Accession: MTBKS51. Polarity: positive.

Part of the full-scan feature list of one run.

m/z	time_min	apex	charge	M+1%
491.438	15.17	9.6e1	-	-
422.377	15.17	7.5e1	-	-
672.639	15.17	4.6e1	-	-
535.243	15.17	4.5e1	-	-
420.363	15.17	4.4e1	-	-
512.414	15.18	8.6e1	-	-
165.994	15.18	6.8e1	-	-
617.577	15.18	6.1e1	-	-
587.531	15.18	5.4e1	-	-
156.997	15.18	4.8e1	-	-
553.443	15.18	4.4e1	-	-
608.609	15.19	1.1e2	-	-
547.508	15.19	9.9e1	-	-
453.415	15.19	8.3e1	-	-
581.582	15.19	7.5e1	-	-
437.389	15.19	5.8e1	-	-
428.424	15.19	5.5e1	-	-
661.638	15.19	5.5e1	-	-
760.558	15.19	5.3e1	-	-
637.641	15.19	4.9e1	-	-
302.904	15.19	4.2e1	-	-
410.362	15.20	1.2e2	-	-
573.504	15.20	7.9e1	-	-
746.552	15.20	7.6e1	-	-
589.550	15.20	6.8e1	-	-
460.391	15.20	6.4e1	-	-
366.329	15.20	6.0e1	-	-
527.549	15.20	4.8e1	-	-
511.498	15.20	1.0e2	-	-
585.503	15.20	7.2e1	-	-
616.472	15.20	5.4e1	-	-
703.534	15.20	5.3e1	-	-
146.987	15.20	4.7e1	-	-
653.661	15.20	4.2e1	-	-
511.379	15.20	3.9e1	-	-
549.514	15.21	1.1e2	-	-
115.970	15.21	8.8e1	-	-
514.440	15.21	8.4e1	-	-
595.600	15.21	6.9e1	-	-
408.367	15.21	6.2e1	-	-
286.914	15.21	5.6e1	-	-
486.396	15.21	5.1e1	-	-
446.370	15.21	5.1e1	-	-
494.816	15.21	4.5e1	-	-
530.470	15.22	1.6e2	-	-
141.000	15.22	1.5e2	-	-
542.460	15.22	1.4e2	-	-
571.480	15.22	1.1e2	-	-
658.516	15.22	1.0e2	-	-
577.546	15.22	9.3e1	-	-
488.418	15.22	8.5e1	-	-
624.639	15.22	8.1e1	-	-
503.441	15.22	7.5e1	-	-
716.557	15.22	6.2e1	-	-
485.390	15.22	6.0e1	-	-
659.506	15.22	5.4e1	-	-
569.574	15.22	4.5e1	-	-
595.497	15.22	4.1e1	-	-
407.341	15.22	4.0e1	-	-
458.367	15.22	4.0e1	-	-
243.890	15.23	1.3e2	-	-
557.483	15.23	7.3e1	-	-
433.353	15.23	6.2e1	-	-
256.918	15.23	4.3e1	-	-
338.348	15.23	4.2e1	-	-
141.988	15.24	1.5e2	-	-
456.452	15.24	1.2e2	-	-
650.647	15.24	9.9e1	-	-
110.022	15.24	9.0e1	-	-
702.542	15.24	8.0e1	-	-
383.223	15.24	6.3e1	-	-
625.634	15.24	6.0e1	-	-
453.787	15.24	4.9e1	-	-
158.976	15.24	4.8e1	-	-
256.271	15.24	4.7e1	-	-
273.176	15.24	3.9e1	-	-
114.022	15.24	3.9e1	-	-
438.398	15.25	1.5e2	-	-
554.454	15.25	8.5e1	-	-
620.269	15.25	6.8e1	-	-
589.247	15.25	6.0e1	-	-
425.378	15.25	5.7e1	-	-
313.910	15.25	5.2e1	-	-
677.671	15.25	4.6e1	-	-
540.542	15.26	1.3e2	-	-
396.344	15.26	8.9e1	-	-
575.531	15.26	8.6e1	-	-
669.290	15.26	8.4e1	-	-
401.288	15.26	6.0e1	-	-
245.889	15.26	5.8e1	-	-
690.690	15.26	5.3e1	-	-
637.628	15.26	5.3e1	-	-
357.262	15.26	4.8e1	-	-
494.806	15.26	4.0e1	-	-
512.513	15.26	1.5e2	-	-
622.619	15.26	1.3e2	-	-
596.607	15.26	1.0e2	-	-
474.407	15.26	8.5e1	-	-
445.339	15.26	8.3e1	-	-
455.431	15.26	7.9e1	-	-
609.613	15.26	7.4e1	-	-
481.457	15.27	1.4e2	-	-
648.644	15.27	1.0e2	-	-
141.963	15.27	1.0e2	-	-
660.632	15.27	9.5e1	-	-
624.629	15.27	9.1e1	-	-
595.592	15.27	7.9e1	-	-
557.471	15.27	7.4e1	-	-
459.358	15.27	6.8e1	-	-
409.357	15.27	5.1e1	-	-
678.687	15.27	4.2e1	-	-
507.478	15.28	1.4e2	-	-
112.522	15.28	1.3e2	-	-
410.356	15.28	1.2e2	-	-
646.622	15.28	1.1e2	-	-
553.549	15.28	9.2e1	-	-
674.648	15.28	8.0e1	-	-
621.601	15.28	7.1e1	-	-
601.544	15.28	6.8e1	-	-
652.680	15.28	4.3e1	-	-
587.516	15.29	8.2e1	-	-
640.574	15.29	7.6e1	-	-
600.455	15.29	6.2e1	-	-
113.970	15.29	6.2e1	-	-
485.498	15.29	6.0e1	-	-
446.359	15.29	5.7e1	-	-
663.658	15.29	4.4e1	-	-
590.565	15.30	1.6e2	-	-
452.414	15.30	1.5e2	-	-
493.456	15.30	1.3e2	-	-
467.437	15.30	1.3e2	-	-
485.386	15.30	7.2e1	-	-
223.070	15.30	6.7e1	-	-
666.679	15.30	5.3e1	-	-
688.672	15.30	5.2e1	-	-
555.575	15.30	5.0e1	-	-
580.580	15.31	1.6e2	-	-
537.151	15.31	1.5e2	1	50
584.501	15.31	1.5e2	-	-
559.132	15.31	1.3e2	1	50
497.491	15.31	1.3e2	-	-
598.518	15.31	1.1e2	-	-
113.020	15.31	1.1e2	-	-
498.398	15.31	9.1e1	-	-
463.394	15.31	8.7e1	-	-
355.077	15.31	6.8e1	-	-
501.410	15.31	6.4e1	-	-
673.649	15.31	4.3e1	-	-
530.473	15.31	1.6e2	-	-
476.422	15.31	1.5e2	-	-
570.191	15.31	1.1e2	1	44
592.273	15.31	1.1e2	-	-
145.962	15.31	8.5e1	-	-
487.387	15.31	8.2e1	-	-
142.996	15.31	7.5e1	-	-
101.511	15.31	7.2e1	-	-
633.606	15.31	6.7e1	-	-
435.368	15.31	6.6e1	-	-
165.997	15.31	6.6e1	-	-
245.888	15.31	6.4e1	-	-
460.383	15.31	6.0e1	-	-
111.283	15.31	5.7e1	-	-
494.815	15.31	5.3e1	-	-
156.995	15.31	5.3e1	-	-
647.634	15.31	5.2e1	-	-
286.912	15.31	5.2e1	-	-
500.517	15.31	5.1e1	-	-
706.710	15.31	4.9e1	-	-
503.109	15.31	4.5e1	-	-
783.462	15.31	4.4e1	-	-
351.281	15.31	4.3e1	-	-
569.194	15.32	1.5e2	-	-
579.568	15.32	1.0e2	-	-
437.383	15.32	7.7e1	-	-
778.509	15.32	7.7e1	-	-
499.407	15.32	6.9e1	-	-
670.606	15.32	6.4e1	-	-
716.545	15.32	5.3e1	-	-
457.346	15.32	4.9e1	-	-
111.329	15.32	4.2e1	-	-
420.365	15.32	4.0e1	-	-
392.324	15.32	3.9e1	-	-
620.610	15.33	1.3e2	-	-
465.416	15.33	1.1e2	-	-
529.440	15.33	9.8e1	-	-
512.417	15.33	9.5e1	-	-
284.916	15.33	9.5e1	-	-
624.641	15.33	8.4e1	-	-
489.423	15.33	7.0e1	-	-
428.420	15.33	6.3e1	-	-
555.562	15.33	6.3e1	-	-
635.623	15.33	6.2e1	-	-
583.604	15.33	5.2e1	-	-
156.998	15.33	4.8e1	-	-
569.480	15.33	4.6e1	-	-
458.468	15.33	4.5e1	-	-
472.379	15.33	4.4e1	-	-
427.395	15.33	4.4e1	-	-
567.458	15.33	4.3e1	-	-
354.305	15.33	4.2e1	-	-
479.437	15.34	1.1e2	-	-
644.607	15.34	1.0e2	-	-
100.015	15.34	9.4e1	-	-
500.417	15.34	7.7e1	-	-
486.502	15.34	6.8e1	-	-
527.424	15.34	6.6e1	-	-
790.583	15.34	5.4e1	-	-
407.337	15.34	4.2e1	-	-
186.985	15.35	1.5e2	-	-
440.360	15.35	1.2e2	-	-
572.518	15.35	1.2e2	-	-
660.640	15.35	1.1e2	-	-
515.432	15.35	7.2e1	-	-
379.310	15.35	6.6e1	-	-
101.013	15.35	5.9e1	-	-
673.635	15.35	4.9e1	-	-
273.172	15.35	4.2e1	-	-
444.344	15.35	3.9e1	-	-
513.517	15.36	9.5e1	-	-
557.481	15.36	9.3e1	-	-
554.467	15.36	9.0e1	-	-
662.649	15.36	8.8e1	-	-
412.385	15.36	5.0e1	-	-
744.565	15.36	3.8e1	-	-
573.516	15.37	1.0e2	-	-
440.425	15.37	9.4e1	-	-
623.621	15.37	7.8e1	-	-
676.672	15.37	7.0e1	-	-
555.454	15.37	6.8e1	-	-
434.377	15.37	6.8e1	-	-
668.593	15.37	6.3e1	-	-
674.659	15.37	6.2e1	-	-
513.411	15.37	5.4e1	-	-
712.638	15.37	5.4e1	-	-
399.320	15.37	5.1e1	-	-
665.670	15.37	4.1e1	-	-
438.396	15.37	1.3e2	-	-
450.406	15.37	1.2e2	-	-
582.588	15.37	1.1e2	-	-
436.390	15.37	9.7e1	-	-
463.400	15.37	9.4e1	-	-
626.569	15.37	7.2e1	-	-
651.652	15.37	6.0e1	-	-
415.307	15.37	5.0e1	-	-
353.291	15.37	4.7e1	-	-
241.894	15.37	4.3e1	-	-
586.525	15.38	1.5e2	-	-
483.471	15.38	1.4e2	-	-
632.601	15.38	1.2e2	-	-
467.432	15.38	1.1e2	-	-
531.464	15.38	1.1e2	-	-
646.626	15.38	1.1e2	-	-
702.536	15.38	8.9e1	-	-
457.357	15.38	5.6e1	-	-
443.336	15.38	5.6e1	-	-
700.541	15.38	4.7e1	-	-
626.646	15.38	3.9e1	-	-
563.530	15.39	1.4e2	-	-
577.548	15.39	1.3e2	-	-
575.537	15.39	1.2e2	-	-
585.500	15.39	9.0e1	-	-
473.363	15.39	7.3e1	-	-
601.548	15.39	7.2e1	-	-
670.616	15.39	6.7e1	-	-
704.698	15.39	5.3e1	-	-
270.282	15.39	5.1e1	-	-
339.277	15.39	4.2e1	-	-
393.317	15.39	4.1e1	-	-
470.471	15.40	1.6e2	-	-
465.417	15.40	1.1e2	-	-
746.567	15.40	7.6e1	-	-
411.364	15.40	7.2e1	-	-
433.349	15.40	6.3e1	-	-
511.393	15.40	4.5e1	-	-
444.357	15.40	4.3e1	-	-
117.966	15.40	4.2e1	-	-
815.486	15.40	3.8e1	-	-
568.577	15.41	1.4e2	-	-
505.459	15.41	1.2e2	-	-
630.588	15.41	1.2e2	1	63
423.358	15.41	1.0e2	-	-
527.437	15.41	7.4e1	-	-
541.457	15.41	6.8e1	-	-
625.646	15.41	6.1e1	-	-
616.448	15.41	4.7e1	-	-
453.783	15.41	4.2e1	-	-
582.595	15.42	1.1e2	-	-
462.409	15.42	9.3e1	-	-
664.671	15.42	8.5e1	-	-
616.464	15.42	6.4e1	-	-
698.624	15.42	6.0e1	-	-
619.428	15.42	5.2e1	-	-
716.551	15.42	5.2e1	-	-
704.538	15.42	4.6e1	-	-
383.351	15.42	4.4e1	-	-
241.889	15.42	4.4e1	-	-
431.337	15.42	4.2e1	-	-
632.609	15.42	1.3e2	-	-
424.377	15.42	1.2e2	-	-
810.536	15.42	9.7e1	1	55
487.396	15.42	9.1e1	-	-
640.577	15.42	8.7e1	-	-
158.968	15.42	4.5e1	-	-
313.912	15.42	4.3e1	-	-
156.997	15.42	3.9e1	-	-
526.537	15.43	1.6e2	-	-
540.549	15.43	1.6e2	-	-
440.359	15.43	1.2e2	-	-
593.581	15.43	1.0e2	-	-
581.579	15.43	9.8e1	-	-
453.421	15.43	9.6e1	-	-
513.418	15.43	7.2e1	-	-
499.403	15.43	6.5e1	-	-
458.472	15.43	5.3e1	-	-
529.432	15.44	1.1e2	-	-
662.656	15.44	9.2e1	-	-
702.545	15.44	9.1e1	-	-
613.547	15.44	6.2e1	-	-
409.356	15.44	6.2e1	-	-
629.461	15.44	5.9e1	-	-
683.630	15.44	4.3e1	-	-
714.667	15.44	4.2e1	-	-
586.518	15.45	1.6e2	-	-
454.438	15.45	1.5e2	-	-
630.581	15.45	1.1e2	-	-
380.333	15.45	7.7e1	-	-
439.393	15.45	7.6e1	-	-
411.362	15.45	7.3e1	-	-
643.596	15.45	5.7e1	-	-
500.413	15.45	5.7e1	-	-
583.590	15.45	5.1e1	-	-
671.613	15.45	5.0e1	-	-
665.683	15.45	4.3e1	-	-
687.650	15.45	3.9e1	-	-
634.623	15.46	1.5e2	1	53
573.505	15.46	1.2e2	-	-
596.609	15.46	1.1e2	-	-
603.555	15.46	8.9e1	-	-
595.587	15.46	8.8e1	-	-
448.388	15.46	8.1e1	-	-
623.629	15.46	7.8e1	-	-
609.616	15.46	7.4e1	-	-
366.325	15.46	6.9e1	-	-
457.345	15.46	5.8e1	-	-
677.678	15.46	4.5e1	-	-
271.278	15.47	1.0e2	-	-
491.440	15.47	9.4e1	-	-
515.421	15.47	7.1e1	-	-
637.637	15.47	6.8e1	-	-
486.403	15.47	6.5e1	-	-
471.478	15.47	5.8e1	-	-
481.449	15.47	1.4e2	-	-
271.282	15.47	1.1e2	-	-
408.363	15.47	8.6e1	-	-
463.401	15.47	8.3e1	-	-
451.403	15.47	8.0e1	-	-
437.381	15.47	7.6e1	-	-
661.636	15.47	6.8e1	-	-
420.352	15.47	5.0e1	-	-
472.386	15.47	4.6e1	-	-
241.894	15.47	3.9e1	-	-
341.287	15.47	3.9e1	-	-
542.456	15.48	1.5e2	-	-
571.487	15.48	1.2e2	-	-
445.331	15.48	1.0e2	-	-
454.368	15.48	9.8e1	-	-
601.534	15.48	9.2e1	-	-
422.369	15.48	8.7e1	-	-
474.402	15.48	8.3e1	-	-
664.660	15.48	7.7e1	-	-
500.420	15.48	7.1e1	-	-
397.343	15.48	5.7e1	-	-
778.503	15.48	5.1e1	-	-
629.583	15.48	5.1e1	-	-
495.474	15.49	1.6e2	-	-
489.413	15.49	9.1e1	-	-
462.405	15.49	9.0e1	-	-
422.376	15.49	8.8e1	-	-
501.415	15.49	6.7e1	-	-
700.671	15.49	5.7e1	-	-
701.555	15.49	3.9e1	-	-
444.453	15.49	3.8e1	-	-
594.597	15.50	1.5e2	-	-
598.516	15.50	1.1e2	-	-
477.422	15.50	9.7e1	-	-
366.321	15.50	7.7e1	1	38
499.512	15.50	7.6e1	-	-
500.526	15.50	6.6e1	-	-
472.486	15.50	5.7e1	-	-
716.710	15.50	4.3e1	-	-
554.561	15.51	1.5e2	-	-
456.456	15.51	1.2e2	1	38
141.964	15.51	1.1e2	-	-
626.553	15.51	8.8e1	-	-
503.433	15.51	8.5e1	-	-
455.425	15.51	7.9e1	-	-
640.571	15.51	7.0e1	-	-
412.392	15.51	6.4e1	-	-
692.695	15.51	5.9e1	-	-
569.473	15.51	5.6e1	-	-
